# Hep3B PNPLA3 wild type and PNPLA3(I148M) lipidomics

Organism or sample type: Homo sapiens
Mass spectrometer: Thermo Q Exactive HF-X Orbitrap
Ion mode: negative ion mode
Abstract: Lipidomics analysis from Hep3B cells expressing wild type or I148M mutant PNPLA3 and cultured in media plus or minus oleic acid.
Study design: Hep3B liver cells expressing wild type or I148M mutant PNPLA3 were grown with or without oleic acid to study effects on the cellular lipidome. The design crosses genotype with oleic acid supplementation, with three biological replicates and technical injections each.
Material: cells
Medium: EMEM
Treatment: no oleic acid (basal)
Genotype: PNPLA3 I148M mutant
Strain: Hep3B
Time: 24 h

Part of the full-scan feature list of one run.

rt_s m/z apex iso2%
1335 526.8545 4.2e4 -
1335 204.0410 4.0e4 -
1335 451.4156 3.6e4 -
1335 441.3947 3.6e4 -
1335 418.9582 3.4e4 -
1336 248.8878 1.1e5 -
1336 496.4816 1.1e5 -
1336 1011.8706 1.1e5 -
1336 719.7285 9.7e4 -
1336 455.4104 9.5e4 -
1336 594.5915 6.4e4 -
1336 541.4641 5.8e4 -
1336 803.8226 5.2e4 -
1336 817.8377 4.9e4 -
1336 748.7634 4.6e4 -
1336 525.4895 4.5e4 -
1336 819.8176 4.4e4 -
1336 453.9258 4.4e4 -
1336 776.7944 4.1e4 -
1336 521.4936 3.8e4 -
1336 859.8843 3.7e4 -
1336 248.9277 3.7e4 -
1336 512.4763 3.7e4 -
1336 774.6444 3.6e4 -
1336 627.5390 3.5e4 -
1337 578.8689 9.5e4 -
1337 248.8848 9.2e4 -
1337 795.7811 3.8e4 -
1337 845.8696 3.6e4 -
1337 235.9305 3.5e4 -
1340 798.6058 1.5e5 -
1340 859.5874 1.3e5 -
1340 716.6156 4.0e4 -
1341 249.0286 7.4e4 -
1341 688.9570 4.1e4 -
1341 296.8924 5.4e4 -
1342 249.0348 1.0e5 -
1342 510.8812 1.0e5 -
1342 248.9405 5.2e4 -
1342 203.9284 4.6e4 -
1342 790.8108 3.6e4 -
1343 411.3843 1.4e5 -
1343 400.9091 1.3e5 -
1343 538.9594 1.3e5 -
1343 442.8938 1.3e5 -
1343 454.4346 1.1e5 -
1343 426.4034 7.9e4 -
1343 362.9401 5.1e4 -
1343 460.9432 4.8e4 -
1343 376.9035 4.5e4 -
1343 458.8676 4.1e4 -
1343 537.9008 3.9e4 -
1344 241.9959 1.8e5 -
1344 374.9064 1.6e5 -
1344 378.9182 1.5e5 -
1344 468.8962 1.1e5 -
1344 332.9218 1.0e5 -
1344 248.8849 6.9e4 -
1344 401.9252 5.7e4 -
1344 392.9560 5.6e4 -
1344 762.7787 5.5e4 -
1344 242.9944 5.5e4 -
1344 265.9506 4.9e4 -
1344 532.9424 4.0e4 -
1344 624.8679 3.8e4 -
1344 498.9150 3.7e4 -
1344 859.8844 3.4e4 -
1345 582.8799 6.9e4 -
1345 594.8427 5.0e4 -
1345 528.9308 4.0e4 -
1345 580.8660 3.8e4 -
1346 672.8592 6.9e4 -
1346 605.8876 5.0e4 -
1346 698.8711 3.4e4 -
1351 615.5028 3.5e4 -
1352 764.6078 3.4e4 -
1357 804.5751 3.6e4 -
1358 569.4948 4.0e4 -
1359 713.5373 4.5e4 -
1360 244.9004 1.5e5 -
1362 249.0350 4.6e4 -
1364 214.3770 6.9e4 -
1364 271.2280 4.4e4 -
1364 693.6534 4.0e4 -
1364 290.8654 3.7e4 -
1364 1008.9011 3.4e4 -
1365 681.6154 6.0e4 -
1365 774.6440 3.4e4 -
1366 204.9701 7.3e4 -
1366 277.1445 4.6e4 -
1366 542.4862 4.3e4 -
1366 248.9406 4.2e4 -
1366 650.8681 4.1e4 -
1366 860.8476 3.5e4 -
1367 407.1687 5.7e4 -
1367 479.4465 3.4e4 -
1368 609.5582 1.5e5 -
1368 214.3799 6.8e4 -
1368 269.2122 3.9e4 -
1368 585.5341 3.7e4 -
